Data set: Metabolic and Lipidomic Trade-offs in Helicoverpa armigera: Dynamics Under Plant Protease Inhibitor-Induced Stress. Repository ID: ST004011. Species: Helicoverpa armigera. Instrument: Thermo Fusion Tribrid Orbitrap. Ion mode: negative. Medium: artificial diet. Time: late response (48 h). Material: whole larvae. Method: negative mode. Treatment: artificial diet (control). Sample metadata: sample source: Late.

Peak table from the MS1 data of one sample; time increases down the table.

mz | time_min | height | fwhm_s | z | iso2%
945.8288 | 17.28 | 1.0e4 | 97 | - | -
935.7993 | 17.28 | 1.0e4 | 84 | - | -
724.3392 | 17.28 | 9.7e3 | 18 | - | -
676.8357 | 17.31 | 3.2e4 | 90 | 1 | -
307.9228 | 17.31 | 1.6e4 | 126 | - | -
734.9102 | 17.31 | 1.3e4 | 91 | - | -
750.8952 | 17.31 | 1.1e4 | 96 | - | -
690.3466 | 17.31 | 9.7e3 | 14 | - | -
953.3028 | 17.31 | 9.6e3 | 14 | - | -
908.7790 | 17.34 | 5.9e4 | 115 | 1 | -
842.7885 | 17.34 | 5.4e4 | 111 | - | -
875.7842 | 17.34 | 1.7e4 | 66 | - | -
1011.7590 | 17.34 | 1.5e4 | 83 | 1 | -
745.8224 | 17.34 | 1.3e4 | 38 | - | -
665.8448 | 17.34 | 1.3e4 | 100 | - | -
685.3312 | 17.34 | 9.6e3 | 16 | - | -
670.8227 | 17.37 | 1.5e4 | 90 | - | -
603.8334 | 17.37 | 1.3e4 | 91 | - | -
813.8104 | 17.37 | 1.2e4 | 52 | - | -
675.8372 | 17.40 | 3.2e4 | 86 | - | -
573.8559 | 17.40 | 1.4e4 | 77 | - | -
639.8289 | 17.40 | 1.3e4 | 102 | - | -
663.4344 | 17.40 | 1.1e4 | 63 | - | -
574.8542 | 17.40 | 1.1e4 | 81 | - | -
976.7664 | 17.43 | 4.3e4 | 111 | - | -
807.7965 | 17.43 | 2.1e4 | 86 | - | -
874.7861 | 17.43 | 1.7e4 | 79 | - | -
752.3199 | 17.43 | 9.7e3 | 9 | - | -
672.8206 | 17.43 | 9.4e3 | 90 | - | -
607.8494 | 17.46 | 1.9e4 | 79 | - | -
647.3593 | 17.46 | 1.6e4 | 54 | - | -
666.9223 | 17.46 | 1.6e4 | 118 | - | -
633.1141 | 17.46 | 1.3e4 | 107 | - | -
701.1022 | 17.46 | 1.0e4 | 18 | - | -
978.7638 | 17.49 | 3.2e4 | 109 | - | -
811.8125 | 17.49 | 3.0e4 | 66 | - | -
641.8432 | 17.49 | 3.0e4 | 83 | - | -
846.8047 | 17.49 | 2.8e4 | 81 | - | -
723.3407 | 17.49 | 1.9e4 | 38 | - | -
681.3531 | 17.49 | 1.4e4 | 74 | 1 | -
791.3281 | 17.49 | 1.4e4 | 63 | - | -
740.8084 | 17.49 | 1.4e4 | 72 | - | -
786.3129 | 17.49 | 1.4e4 | 11 | - | -
881.7977 | 17.49 | 1.1e4 | 41 | - | -
821.3062 | 17.49 | 1.1e4 | 57 | - | -
777.8185 | 17.52 | 3.5e4 | 81 | - | -
709.8308 | 17.52 | 3.4e4 | 90 | - | -
1117.7558 | 17.52 | 1.8e4 | 14 | - | -
715.3474 | 17.52 | 1.6e4 | 36 | - | -
689.3469 | 17.52 | 1.5e4 | 86 | - | -
942.7733 | 17.52 | 1.5e4 | 99 | - | -
859.3151 | 17.52 | 1.4e4 | 74 | - | -
750.3395 | 17.52 | 1.3e4 | 41 | - | -
1097.2703 | 17.52 | 1.1e4 | 22 | - | -
813.3128 | 17.52 | 1.1e4 | 27 | - | -
734.7946 | 17.52 | 1.1e4 | 84 | - | -
894.3082 | 17.52 | 1.1e4 | 22 | - | -
847.3056 | 17.52 | 1.0e4 | 18 | - | -
612.8640 | 17.55 | 5.0e4 | 75 | - | -
778.8173 | 17.55 | 3.6e4 | 68 | - | -
914.7926 | 17.55 | 2.9e4 | 32 | - | -
913.7941 | 17.55 | 2.3e4 | 72 | - | -
1045.7539 | 17.55 | 1.8e4 | 47 | - | -
825.3216 | 17.55 | 1.5e4 | 93 | - | -
927.3029 | 17.55 | 1.2e4 | 32 | - | -
1180.7285 | 17.55 | 1.2e4 | 95 | 1 | 99
818.3268 | 17.55 | 1.2e4 | 43 | 2 | -
748.8393 | 17.58 | 6.1e4 | 49 | - | -
851.8213 | 17.58 | 6.1e4 | 65 | - | -
647.8602 | 17.58 | 6.0e4 | 118 | - | -
710.8297 | 17.58 | 3.3e4 | 84 | - | -
812.8111 | 17.58 | 3.2e4 | 83 | - | -
845.8063 | 17.58 | 2.6e4 | 52 | - | -
1016.7740 | 17.58 | 2.5e4 | 34 | 1 | -
1083.7627 | 17.58 | 2.2e4 | 25 | 1 | 61
981.7817 | 17.58 | 2.2e4 | 54 | - | -
947.7875 | 17.58 | 2.1e4 | 72 | - | -
462.9595 | 17.58 | 1.6e4 | 124 | - | -
784.3336 | 17.58 | 1.5e4 | 41 | - | -
1063.2782 | 17.58 | 1.4e4 | 22 | 1 | -
1113.7405 | 17.58 | 1.3e4 | 54 | - | -
877.8406 | 17.58 | 1.3e4 | 104 | - | -
734.9104 | 17.58 | 1.1e4 | 14 | - | -
653.3732 | 17.58 | 1.0e4 | 16 | - | -
783.8343 | 17.61 | 7.1e4 | 95 | - | -
680.8516 | 17.61 | 7.1e4 | 74 | 1 | -
715.8472 | 17.61 | 6.9e4 | 108 | - | -
952.8021 | 17.61 | 5.9e4 | 24 | 1 | -
744.8235 | 17.61 | 3.2e4 | 84 | - | -
948.7861 | 17.61 | 2.8e4 | 52 | 1 | -
880.7987 | 17.61 | 2.8e4 | 72 | - | -
1015.7752 | 17.61 | 2.3e4 | 31 | - | -
1049.7686 | 17.61 | 2.0e4 | 56 | 1 | 48
851.3222 | 17.61 | 1.9e4 | 38 | 1 | -
749.3407 | 17.61 | 1.8e4 | 47 | - | -
783.3345 | 17.61 | 1.7e4 | 61 | - | -
953.3037 | 17.61 | 1.5e4 | 18 | - | -
866.7938 | 17.61 | 1.5e4 | 111 | - | -
757.3342 | 17.61 | 1.4e4 | 86 | - | -
1029.7768 | 17.61 | 1.3e4 | 18 | - | -
884.8146 | 17.64 | 5.5e4 | 34 | 1 | -
749.8383 | 17.64 | 5.2e4 | 31 | 1 | -
879.7999 | 17.64 | 2.9e4 | 49 | - | -
982.7798 | 17.64 | 2.8e4 | 59 | - | -
1186.7418 | 17.64 | 2.0e4 | 59 | 1 | -
660.3677 | 17.64 | 1.9e4 | 56 | - | -
885.3162 | 17.64 | 1.8e4 | 34 | - | -
1151.7492 | 17.64 | 1.6e4 | 40 | 1 | -
892.8011 | 17.64 | 1.3e4 | 18 | 2 | -
445.0738 | 17.64 | 1.1e4 | 116 | - | -
816.8272 | 17.67 | 6.5e4 | 36 | 1 | 26
613.8623 | 17.67 | 3.0e4 | 81 | - | -
639.8578 | 17.67 | 1.6e4 | 20 | - | -
919.3099 | 17.67 | 1.5e4 | 38 | - | -
707.8448 | 17.67 | 1.2e4 | 15 | - | -
824.8130 | 17.67 | 1.1e4 | 14 | - | -
817.3286 | 17.71 | 1.9e4 | 43 | - | -
1157.2666 | 17.71 | 1.7e4 | 20 | 1 | -
987.2974 | 17.71 | 1.6e4 | 22 | 1 | -
342.1128 | 17.71 | 1.4e4 | 13 | - | -
1192.2590 | 17.71 | 1.2e4 | 13 | - | -
409.0971 | 17.71 | 1.1e4 | 13 | - | -
1118.7551 | 17.74 | 1.6e4 | 20 | - | -
1055.2856 | 17.74 | 1.6e4 | 24 | - | -
1089.2788 | 17.74 | 1.4e4 | 11 | - | -
1096.7648 | 17.74 | 1.3e4 | 18 | 1 | -
631.3887 | 17.74 | 1.3e4 | 27 | - | -
853.8220 | 17.74 | 1.2e4 | 16 | - | -
827.9454 | 17.77 | 1.6e4 | 13 | - | -
1028.7777 | 17.77 | 1.6e4 | 27 | - | -
520.9339 | 17.77 | 1.4e4 | 24 | - | -
1165.7523 | 17.77 | 1.4e4 | 18 | - | -
1036.1290 | 17.77 | 1.3e4 | 9 | - | -
584.3860 | 17.77 | 1.1e4 | 7 | - | -
452.9091 | 17.80 | 1.7e4 | 15 | - | -
954.8033 | 17.80 | 1.4e4 | 16 | - | -
1104.1191 | 17.80 | 1.2e4 | 13 | - | -
711.8413 | 17.80 | 1.2e4 | 9 | - | -
1013.4668 | 17.80 | 1.2e4 | 7 | - | -
929.9263 | 17.83 | 1.6e4 | 13 | - | -
1103.2833 | 17.86 | 1.1e4 | 9 | - | -
